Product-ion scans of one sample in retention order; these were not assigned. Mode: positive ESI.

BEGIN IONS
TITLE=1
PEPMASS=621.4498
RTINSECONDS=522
105.0711 7
119.1107 8
125.0941 6
133.1014 6
137.0950 6
147.0526 7
153.0941 10
163.1662 7
183.1079 7
195.1019 13
196.1089 8
209.0826 14
211.0933 27
236.0208 7
283.1391 7
308.1977 7
313.1826 6
317.1716 7
343.2177 6
344.3237 6
362.2355 6
363.2097 7
364.2250 6
417.3256 9
433.3474 16
433.3787 6
434.3468 6
479.2433 6
533.4945 7
536.1846 6
553.3917 9
557.3811 6
573.4109 9
618.5037 6
619.4543 52
621.4480 100
END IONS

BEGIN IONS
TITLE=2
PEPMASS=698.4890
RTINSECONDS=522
127.1230 5
129.9839 4
142.0420 5
170.8022 5
226.9498 35
249.0975 4
294.9405 13
297.2838 4
299.9433 5
301.2084 4
362.9274 9
362.9377 9
384.2293 5
417.2161 4
427.2301 4
430.9135 8
443.2837 7
448.1786 4
460.9174 4
498.9029 8
528.3265 4
631.4084 6
652.9201 4
669.4484 5
669.4859 6
669.9642 8
676.7651 5
679.8568 5
695.4634 8
695.9714 4
696.4670 5
696.5388 5
696.5840 6
696.6327 5
698.4838 100
END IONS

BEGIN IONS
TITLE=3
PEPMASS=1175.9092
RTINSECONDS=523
129.9907 10
158.9650 9
179.0317 10
218.0156 8
226.9504 29
242.9410 12
263.1392 10
277.0725 10
286.9427 9
294.9588 10
317.1734 14
321.1787 8
362.9336 14
395.9320 8
401.9240 11
420.7937 9
430.9173 17
440.1369 8
448.1659 9
451.2441 8
491.2798 9
498.9474 8
499.8894 8
500.1918 8
512.9462 8
519.4335 8
601.4546 13
602.4506 10
622.4626 13
696.7062 8
752.3922 8
901.3311 8
903.9836 9
990.6888 9
999.7852 8
1175.9109 100
END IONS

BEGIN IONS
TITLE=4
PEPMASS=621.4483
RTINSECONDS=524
101.0566 3
126.1003 3
137.1018 2
141.1096 3
143.0817 3
153.0862 2
153.1078 3
167.1018 3
170.0648 3
173.1227 3
183.1030 3
210.0910 3
211.0940 13
217.0797 3
230.1917 3
295.1820 2
309.2430 2
313.2350 2
363.2354 2
364.2093 4
365.1282 2
380.7987 3
414.2881 2
433.3418 5
434.3441 5
451.3490 2
541.8251 3
552.3920 3
562.9241 2
574.4179 3
601.4203 4
618.4681 3
619.4533 24
619.6230 2
621.4492 100
END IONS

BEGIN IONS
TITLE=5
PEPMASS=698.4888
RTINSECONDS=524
88.9101 2
113.8997 2
133.1055 2
153.1669 2
171.2076 2
217.1207 3
226.9542 8
267.1211 2
305.1271 3
337.2462 2
348.2046 2
361.2562 2
362.9260 4
371.2313 2
403.2280 2
417.1057 2
417.2280 4
430.9052 3
438.4400 2
445.2636 3
492.2007 2
576.0585 2
595.0784 2
653.4426 2
669.4592 2
669.5672 2
677.4729 2
678.9177 2
694.9009 2
695.5538 2
696.1608 2
696.8049 2
696.8479 3
696.9818 2
698.4865 100
END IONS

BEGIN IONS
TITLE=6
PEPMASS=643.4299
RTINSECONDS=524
90.9807 6
131.0855 8
143.0840 6
149.0605 6
155.8287 6
174.8011 7
215.8335 6
216.0672 7
231.1702 6
233.0769 94
234.0757 27
249.1128 6
257.2564 7
333.1609 7
344.2199 6
345.1887 8
346.2630 6
359.2702 7
361.2329 13
362.2391 6
385.2343 39
386.2320 11
387.2866 6
389.2386 15
395.2275 6
399.2103 6
412.3729 7
413.3658 9
433.3327 6
517.7981 6
556.7895 6
575.4095 10
640.4479 10
641.4476 12
641.4894 18
643.4317 100
END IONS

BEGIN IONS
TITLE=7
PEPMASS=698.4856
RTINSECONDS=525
80.8910 1
158.9614 2
159.0043 1
226.9520 4
311.3083 1
317.1682 1
323.3909 1
409.2680 1
415.2113 1
417.2266 3
430.9160 1
447.2936 1
543.4036 2
544.3867 1
629.5058 1
630.5397 1
633.4532 1
643.4587 1
656.3063 1
661.4321 1
678.1655 1
685.5905 1
694.4490 1
695.4771 1
695.5388 1
695.9557 1
696.4992 2
696.5297 1
696.8069 1
696.8464 3
698.4871 100
END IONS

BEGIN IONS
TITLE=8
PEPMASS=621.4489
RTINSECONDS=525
151.1114 6
153.0904 5
158.9590 5
176.1626 6
203.1031 5
209.0717 7
210.1109 6
211.0992 11
215.0538 5
233.0662 6
235.1537 6
251.8471 7
273.1114 5
287.2652 6
307.1898 10
311.3440 5
321.2097 6
327.1995 6
335.1932 6
363.2157 10
363.2476 7
365.1437 5
368.9943 7
433.3441 15
434.3565 5
438.1230 6
445.2689 5
461.0910 6
465.2677 7
561.3956 6
588.3011 5
595.6936 5
618.4684 10
619.4488 18
619.5061 13
621.4496 100
END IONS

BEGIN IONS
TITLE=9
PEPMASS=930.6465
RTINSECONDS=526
128.1132 10
233.1239 9
263.1222 9
266.9626 8
281.1143 9
293.1694 8
294.9372 8
309.2984 8
335.1238 8
376.2371 8
418.7879 8
420.8821 9
435.2476 8
437.3117 8
442.2949 8
546.4532 8
563.4268 12
566.9356 10
587.5924 8
589.4399 8
720.9493 10
769.5859 10
770.6729 9
792.7713 8
802.9541 10
843.5496 10
844.5859 11
845.0576 9
892.7049 9
892.8356 8
927.6430 21
927.6942 10
928.1400 9
928.6418 13
928.6920 16
930.6544 100
END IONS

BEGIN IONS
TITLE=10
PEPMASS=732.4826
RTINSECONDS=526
129.9959 7
158.9942 8
209.1176 7
226.9518 21
362.9244 10
373.2500 8
378.2379 7
404.2510 12
419.2359 10
430.9157 7
445.2736 8
447.8067 8
455.2515 8
469.9242 12
475.3067 10
570.3684 7
590.9082 8
648.4873 7
667.5146 7
686.1423 8
687.1323 7
697.5037 11
697.9708 14
698.4843 100
698.9897 81
699.2938 8
699.4896 51
699.9861 34
700.4888 8
728.5298 9
729.5363 27
730.0021 9
730.5081 20
730.5620 20
730.8159 8
730.8601 13
END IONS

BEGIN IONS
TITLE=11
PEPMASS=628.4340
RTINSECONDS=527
151.1064 4
154.0957 4
165.1810 5
216.9402 5
217.1203 5
226.9513 4
263.1060 4
285.2433 5
317.1681 6
318.1763 4
319.1798 5
341.1701 4
345.2064 14
354.0723 5
373.2308 9
374.2302 4
375.2194 5
527.3973 5
562.2580 4
574.5407 4
575.2316 5
585.0452 5
589.4252 6
592.2624 5
598.6429 6
617.8610 5
618.0983 6
623.5233 6
625.4526 13
626.4349 5
628.4347 100
END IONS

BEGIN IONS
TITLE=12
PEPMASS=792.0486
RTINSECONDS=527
141.0952 21
184.1771 25
191.1198 21
247.8554 22
251.1659 19
257.1093 19
265.1354 20
265.9779 22
294.9492 19
353.0740 19
365.1845 31
369.1356 18
383.2620 20
403.2322 18
451.1919 21
486.3237 23
517.9147 19
536.3302 18
537.3945 18
597.1017 19
623.3743 18
647.4826 19
679.6263 20
744.0137 21
745.5222 20
759.5571 20
768.4608 19
788.1869 22
788.5573 37
788.8475 20
789.0524 38
789.3931 23
789.5908 70
790.0916 19
790.1699 21
792.0524 100
END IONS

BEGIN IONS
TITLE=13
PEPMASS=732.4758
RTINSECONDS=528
158.9616 8
226.9522 17
265.9633 6
411.2290 4
417.2249 4
475.3028 7
631.4440 5
678.1753 4
698.4855 100
698.9868 58
699.4886 27
699.9962 10
700.4857 9
729.2157 5
729.5260 11
730.5211 9
END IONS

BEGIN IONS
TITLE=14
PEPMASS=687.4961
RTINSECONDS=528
117.0931 15
131.9129 17
158.9648 18
173.1515 29
185.1300 20
200.9521 13
206.1387 13
214.1581 26
226.9548 36
231.1957 32
235.1470 15
265.9612 19
319.1850 21
401.2274 46
402.2294 15
403.2443 17
404.2414 13
405.2543 19
418.2385 13
430.2587 18
447.8990 16
505.4556 13
545.4218 15
602.4336 15
618.4664 13
666.7861 15
667.1260 17
673.0895 14
683.4897 14
683.9593 30
684.4673 19
684.5132 17
684.9744 14
685.4445 64
685.4993 100
687.5053 56
END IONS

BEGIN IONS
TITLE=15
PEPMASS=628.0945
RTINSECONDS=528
129.9884 4
184.1170 6
226.9580 9
227.9551 4
243.1322 4
262.1424 4
307.2418 4
317.1630 3
345.2047 7
345.2749 4
346.2131 6
347.2165 6
362.9383 4
373.2307 5
375.2094 4
435.4215 4
502.3623 3
509.8506 4
563.4795 5
569.7367 5
594.9023 3
600.2150 4
601.7603 4
603.4003 4
619.6165 4
622.9371 4
623.0811 3
624.4504 4
625.4630 6
625.9418 4
628.0963 100
END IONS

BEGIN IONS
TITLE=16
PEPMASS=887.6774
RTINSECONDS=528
129.9847 11
131.1649 11
158.9680 17
208.1381 11
226.9509 21
228.9529 11
290.2248 11
313.3891 11
333.1935 14
335.1927 11
337.9213 12
431.3235 14
455.3488 11
491.2911 13
513.3000 13
527.3285 13
600.3807 17
610.4150 13
619.4928 11
629.4012 20
630.3976 14
631.4100 12
632.4208 15
735.3983 11
739.1597 11
748.5000 12
782.1300 11
794.5856 12
801.5736 15
819.0123 11
883.6127 17
884.6719 13
885.1277 13
885.5359 12
885.6299 36
887.6750 100
END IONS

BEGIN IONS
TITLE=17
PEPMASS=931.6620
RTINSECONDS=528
56.0818 11
115.1165 10
162.1234 11
218.1175 11
245.2171 10
265.9537 15
280.1447 11
323.2476 12
331.2147 10
393.1027 10
404.2108 10
573.0115 11
647.4316 12
680.5283 11
687.5646 11
724.2573 12
816.9366 10
890.3175 10
900.5934 13
910.2443 14
925.1103 11
927.6318 10
927.6810 20
927.7385 14
927.7952 12
928.0399 11
928.1428 15
928.6411 30
928.7028 13
929.2820 11
929.5060 14
929.5897 12
929.6639 30
929.7824 10
929.9429 11
931.6555 100
END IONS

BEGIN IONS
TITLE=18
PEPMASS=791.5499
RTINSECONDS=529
129.9864 10
131.9929 11
158.9697 12
184.1122 10
226.9499 32
247.0108 11
248.0525 10
249.9351 10
265.9636 24
289.0979 11
294.9490 14
314.1040 13
451.9607 10
488.8745 11
566.8925 11
582.9258 10
623.4633 10
655.4401 10
656.0969 12
661.4199 11
690.9526 11
698.4766 11
698.9884 10
722.5764 11
734.6274 10
755.0040 10
769.8390 11
777.6044 11
787.5624 19
788.0615 10
788.1750 10
788.5651 38
788.6199 23
788.8970 17
789.5789 33
791.5599 100
END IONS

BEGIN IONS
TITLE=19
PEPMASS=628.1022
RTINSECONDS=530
110.1121 6
183.0083 5
312.3069 7
317.1691 6
340.3503 5
343.1943 7
345.2052 11
347.1853 6
347.2225 9
365.1413 8
425.8953 7
483.4354 6
491.3899 5
515.0062 6
515.3989 7
556.7333 6
557.3972 7
560.4318 7
575.3625 6
596.4089 6
604.3895 6
609.4007 7
625.4209 6
625.4811 10
625.9925 5
626.3555 6
628.1033 100
END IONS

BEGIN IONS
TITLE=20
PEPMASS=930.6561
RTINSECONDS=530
181.1302 6
193.1628 6
226.9529 7
265.9650 11
281.1751 5
304.9851 5
313.1544 5
329.1095 5
353.3255 7
362.9158 6
369.2131 5
420.8833 8
427.8796 7
447.9259 6
453.0155 5
498.8969 6
504.1573 6
510.4138 6
549.3620 7
556.7896 5
646.8219 5
711.4792 5
831.6168 5
844.6033 9
906.2685 6
911.7840 6
926.6573 6
926.7042 7
927.6673 17
927.7893 7
928.1813 7
928.5576 6
928.6589 26
928.7066 12
928.8933 6
930.6567 100
END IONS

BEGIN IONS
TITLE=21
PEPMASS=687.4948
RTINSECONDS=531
153.1595 14
173.1516 69
185.1373 21
214.1532 13
221.1149 13
226.9524 19
228.8000 15
243.1777 14
345.2537 14
365.1207 17
371.2413 15
375.2528 13
401.2224 18
401.9364 13
427.3058 17
429.2693 35
431.2722 24
445.3166 15
449.7537 13
487.3181 14
489.3287 13
650.9595 13
662.4755 15
667.0907 16
667.1284 14
675.2029 13
683.9614 17
684.4777 29
685.2627 19
685.3709 14
685.4312 100
685.4952 27
685.9874 14
687.4866 62
END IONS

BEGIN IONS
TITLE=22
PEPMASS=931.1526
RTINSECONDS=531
121.1001 7
203.8465 7
226.9572 13
250.1841 7
251.0750 7
262.1399 6
265.9656 9
270.9795 8
272.1985 7
279.1446 7
351.2075 10
362.9218 9
372.1682 7
447.8875 6
455.2057 8
615.4280 7
645.3959 7
645.4767 9
713.5378 7
788.5681 6
793.5007 7
844.0941 6
844.6038 8
857.6489 7
860.1781 6
860.6738 7
910.2766 7
927.1459 8
927.6788 23
927.7297 8
928.6171 14
928.6611 32
928.7078 14
928.7258 9
929.6357 17
931.1597 100
END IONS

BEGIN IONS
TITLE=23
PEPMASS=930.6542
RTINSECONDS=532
125.1374 6
153.0880 6
161.0267 6
197.9785 6
207.0956 6
226.9503 5
256.9597 6
289.1896 6
311.9409 6
331.2260 7
350.2070 7
358.1551 6
362.9252 7
367.1482 5
418.2431 6
420.2503 6
420.9843 6
430.9070 6
496.9583 5
534.4213 5
583.8968 5
642.4586 6
660.4240 6
705.5234 6
785.5437 5
823.4980 6
860.6145 5
896.1345 6
907.5300 6
910.6296 6
927.6600 14
928.1424 8
928.2047 6
928.6335 13
928.7355 6
930.6603 100
END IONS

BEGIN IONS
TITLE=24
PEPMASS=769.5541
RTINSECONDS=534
52.0502 12
88.0051 10
158.9651 13
226.9515 78
244.0176 11
294.9442 10
362.9296 40
430.9084 32
443.3882 10
480.3276 12
488.8983 11
489.3292 17
490.4471 10
499.8893 10
512.3518 10
543.1410 10
565.4138 11
628.4155 12
634.8734 15
698.4936 14
698.9935 16
699.5021 10
702.8708 11
703.5157 13
705.5053 17
706.1589 11
707.4910 11
727.5011 12
765.5142 11
766.4902 14
766.5685 16
766.6638 10
767.0142 13
767.5323 18
767.6089 30
769.5463 100
END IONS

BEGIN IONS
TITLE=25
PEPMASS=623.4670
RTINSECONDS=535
72.0850 11
112.1497 13
117.0667 11
145.1036 21
147.1198 11
159.1163 17
173.1623 13
176.1581 11
191.1729 16
196.1063 15
201.1702 15
211.0946 100
212.0948 19
213.0939 13
215.0839 12
219.2242 12
226.9585 12
265.9843 14
283.2699 15
298.2723 11
317.1857 11
337.1156 14
340.3565 12
343.1767 12
395.3683 47
396.3719 14
427.2985 13
429.2674 11
511.3808 12
561.3745 18
606.4551 16
620.4533 14
620.9221 23
621.4703 23
623.4622 72
END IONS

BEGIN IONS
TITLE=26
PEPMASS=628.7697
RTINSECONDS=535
128.0147 9
211.0927 12
212.0965 17
226.9522 8
266.7092 9
275.1531 8
315.1531 8
317.1695 24
343.1845 9
343.2197 13
345.2082 9
347.2110 9
373.2340 10
395.3647 8
545.3730 8
559.4421 8
597.7264 9
609.4065 8
625.4805 9
625.6132 8
626.4271 15
626.4670 16
628.7687 100
END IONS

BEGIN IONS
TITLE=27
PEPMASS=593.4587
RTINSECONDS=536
95.0831 18
118.8570 15
119.0826 12
129.9908 20
146.9418 14
161.0574 11
181.0822 15
184.8898 16
217.1036 14
219.0622 15
244.1145 14
249.1133 16
251.1228 17
252.9663 15
255.9351 13
261.9698 13
264.3180 13
297.2908 13
301.2155 14
305.1660 16
307.2084 20
361.2260 12
365.1328 14
371.9196 11
373.8933 12
433.3348 22
434.3495 11
507.3551 12
570.4039 19
590.0602 21
590.3822 16
590.4453 21
590.5095 14
590.9396 12
591.4901 29
593.4556 100
END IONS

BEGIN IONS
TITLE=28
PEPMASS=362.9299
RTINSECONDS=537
90.9828 24
105.0330 16
158.9645 100
160.9767 16
173.1047 16
184.8882 25
192.0646 15
223.0859 16
226.9524 75
239.1194 17
243.0975 28
255.2072 18
290.1990 19
304.1664 14
305.1313 19
318.2138 14
319.1260 14
355.9770 14
361.1013 17
361.1541 27
361.2000 19
361.2356 17
END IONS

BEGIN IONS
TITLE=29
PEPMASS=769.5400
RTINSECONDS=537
194.9301 16
198.1358 13
217.1798 11
226.9525 100
229.1676 12
243.1737 11
256.9509 12
265.9659 15
283.1761 11
294.9423 16
313.2216 11
347.1671 12
352.0748 11
362.9240 30
430.9139 32
485.2808 14
487.2838 20
487.3148 13
498.9048 14
500.9395 11
564.9982 11
566.8925 16
583.5912 14
661.4536 12
686.0878 13
701.5226 13
708.1688 13
709.5771 12
727.5393 12
744.8599 14
745.8456 19
764.5167 14
765.5876 22
767.5453 40
767.6077 22
769.5436 86
END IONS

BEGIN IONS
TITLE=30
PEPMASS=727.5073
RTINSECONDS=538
203.0687 8
205.0827 7
215.1468 7
217.0819 7
226.9535 9
262.2491 39
262.2828 8
263.2531 20
284.2854 7
296.1726 9
324.9370 7
385.2397 8
469.2747 8
546.5223 11
594.4545 12
640.7699 7
645.5071 7
658.4449 7
661.4446 10
679.4855 8
685.4225 13
686.4238 9
689.4737 7
698.5015 10
705.1522 7
705.4772 14
705.8145 12
706.4940 7
706.7900 8
708.5939 13
709.5702 13
724.5788 14
724.8211 8
725.1515 7
725.3032 7
727.5089 100
END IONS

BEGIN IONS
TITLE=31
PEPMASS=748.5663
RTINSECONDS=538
112.0817 11
139.0265 12
167.1107 12
185.0443 12
221.1969 12
236.9738 11
239.1366 13
251.0862 12
277.9590 12
304.9838 15
401.2178 15
431.2988 13
433.2745 14
450.2964 16
453.3141 13
467.2850 12
477.3059 12
489.2875 12
547.0057 14
603.9275 12
638.7682 13
649.5782 12
657.0951 12
692.9868 12
698.4623 13
701.6874 11
709.3789 30
710.3671 12
711.3835 14
737.4969 12
744.6909 12
745.1667 22
745.5251 41
745.5649 16
746.4810 11
748.5613 100
END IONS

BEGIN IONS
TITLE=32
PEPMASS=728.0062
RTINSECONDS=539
205.0112 3
226.9473 3
255.1610 3
257.2361 3
262.2494 3
265.9656 5
280.2592 3
417.2255 3
445.2557 5
547.5351 3
621.9138 3
622.8861 3
659.4589 9
662.4996 4
663.1172 3
663.4450 3
682.1305 3
685.4161 6
685.4418 5
686.7859 3
688.8306 3
693.4568 3
698.4865 7
705.4755 5
705.8215 5
706.1487 5
708.5482 4
709.4663 3
724.5773 3
725.2048 3
725.4927 9
725.5380 4
725.5823 5
725.6531 3
726.5017 15
728.0041 100
END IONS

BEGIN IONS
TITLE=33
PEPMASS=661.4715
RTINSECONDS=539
105.0649 16
107.9625 18
129.9926 19
158.9603 16
161.0554 27
207.0588 30
223.0814 18
225.0692 42
236.9703 17
249.1066 38
267.1036 17
319.1839 18
329.1689 17
347.2352 16
376.2127 28
377.2259 19
385.2253 16
388.8398 16
397.0699 17
402.2356 23
403.2425 61
404.2549 17
405.2582 23
406.1631 19
406.2433 17
438.2049 25
489.3527 17
549.3411 42
550.3486 16
601.4299 20
641.4838 18
658.4891 17
659.4772 100
659.5657 16
659.6247 17
661.4656 82
END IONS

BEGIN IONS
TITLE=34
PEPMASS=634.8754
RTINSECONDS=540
102.1243 10
158.9627 39
164.9148 11
184.8896 13
189.0577 10
209.2608 10
224.1072 10
226.9537 100
227.9569 20
228.0693 9
236.9795 9
265.9670 11
267.1621 15
319.1913 12
357.2174 10
362.9203 34
401.9400 10
411.3582 17
412.3615 13
430.9146 13
444.9487 10
499.5129 12
523.3577 9
524.3544 11
594.4306 9
609.3992 18
610.0649 10
613.3451 12
616.1849 10
626.5539 10
632.5187 12
END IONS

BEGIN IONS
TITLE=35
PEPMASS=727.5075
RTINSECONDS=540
167.1083 1
214.1624 1
226.9548 3
262.2506 1
265.9669 1
362.9195 2
365.1315 2
445.0086 1
469.2887 1
587.4523 1
658.4918 2
661.4645 2
685.4286 3
698.5093 2
705.5012 2
705.8298 2
706.2040 2
706.9546 2
707.0233 1
707.1343 1
710.2469 1
723.5969 2
724.2494 1
724.4663 1
724.5249 1
724.5950 2
725.2300 1
725.4933 4
725.5646 2
727.5063 100
END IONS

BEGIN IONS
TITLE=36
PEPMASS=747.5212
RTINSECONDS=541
226.9557 15
261.0969 13
274.9738 13
310.9650 14
339.0298 12
363.2014 12
372.9618 14
431.8854 15
432.2781 13
437.2491 13
451.3565 13
463.1896 12
469.9571 14
501.8145 12
611.5211 14
629.1264 17
636.5194 13
677.8649 14
709.3781 45
710.4078 16
711.3782 14
711.4821 14
712.4926 13
712.8300 17
713.5172 14
715.0349 20
743.5441 25
744.3569 15
744.4736 13
744.5417 15
744.8376 24
745.0085 17
745.1804 23
745.2278 14
745.5154 75
747.5236 100
END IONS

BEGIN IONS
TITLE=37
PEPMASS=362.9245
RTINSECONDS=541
50.0033 21
90.9653 32
95.0904 38
105.8861 24
129.9812 26
133.8452 19
137.9316 30
158.9629 100
165.0710 12
172.2078 16
176.1995 30
179.1467 18
187.2335 24
207.1010 15
226.9520 99
227.0374 19
237.1118 18
243.1013 26
263.1447 28
268.3015 21
280.1315 28
281.1842 31
295.1131 16
305.1404 24
317.1811 29
317.2307 22
319.3343 25
360.2367 33
361.1904 18
361.2338 31
361.2633 38
END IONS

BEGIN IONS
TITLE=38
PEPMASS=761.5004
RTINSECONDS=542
158.9685 12
226.9541 16
265.9655 12
275.1554 8
333.1794 9
345.1867 8
429.2576 8
452.3080 8
457.3160 9
477.2939 10
515.8898 11
526.7859 8
641.9748 8
662.1113 10
694.8267 9
695.4977 9
705.8393 8
727.0007 10
727.0919 8
727.5037 100
727.5926 13
727.8579 8
728.0076 98
728.5104 62
729.0040 9
729.4905 12
743.4882 8
750.6949 9
751.8395 9
757.5318 10
757.5660 11
757.7558 9
758.2266 8
758.5141 10
758.5659 18
759.5568 26
END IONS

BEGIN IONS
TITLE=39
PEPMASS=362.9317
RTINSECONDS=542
61.9928 24
89.1108 26
90.9762 32
105.0306 26
112.0524 19
155.9129 24
157.9430 17
158.0955 19
158.9637 61
179.1097 20
187.0705 23
213.0960 18
219.0938 20
226.9353 24
226.9610 100
227.0317 15
227.7633 18
243.1020 44
248.9368 17
252.1060 23
252.8770 19
274.0713 15
293.1321 16
295.0211 23
298.1270 21
305.0851 27
317.2062 18
318.2021 17
331.2043 24
359.0626 19
360.2353 21
361.2192 24
361.2718 21
361.3495 32
END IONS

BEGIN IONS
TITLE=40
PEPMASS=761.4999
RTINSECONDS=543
129.9888 7
181.1190 5
226.9509 15
226.9736 6
265.9597 10
267.1564 5
296.9915 5
313.0092 5
328.0848 5
335.6882 5
342.6753 5
362.9158 6
419.0402 5
431.2742 5
469.9396 5
505.3084 5
509.2764 5
516.2418 5
559.9706 5
689.4537 5
727.5072 100
728.0084 75
728.5121 22
728.6578 6
729.0097 17
729.5161 17
732.2585 7
734.8004 5
737.1779 5
742.9727 5
757.5198 6
757.5740 6
758.4908 6
758.5739 6
759.1353 5
759.5529 22
END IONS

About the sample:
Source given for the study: Homo sapiens
Instrument: maXis
Study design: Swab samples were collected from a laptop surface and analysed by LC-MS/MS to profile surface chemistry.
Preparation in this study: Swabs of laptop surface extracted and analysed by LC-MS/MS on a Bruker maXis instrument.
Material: laptop surface swab
Setting: laptop surface
Project: laptop v3
Tags: Laptop
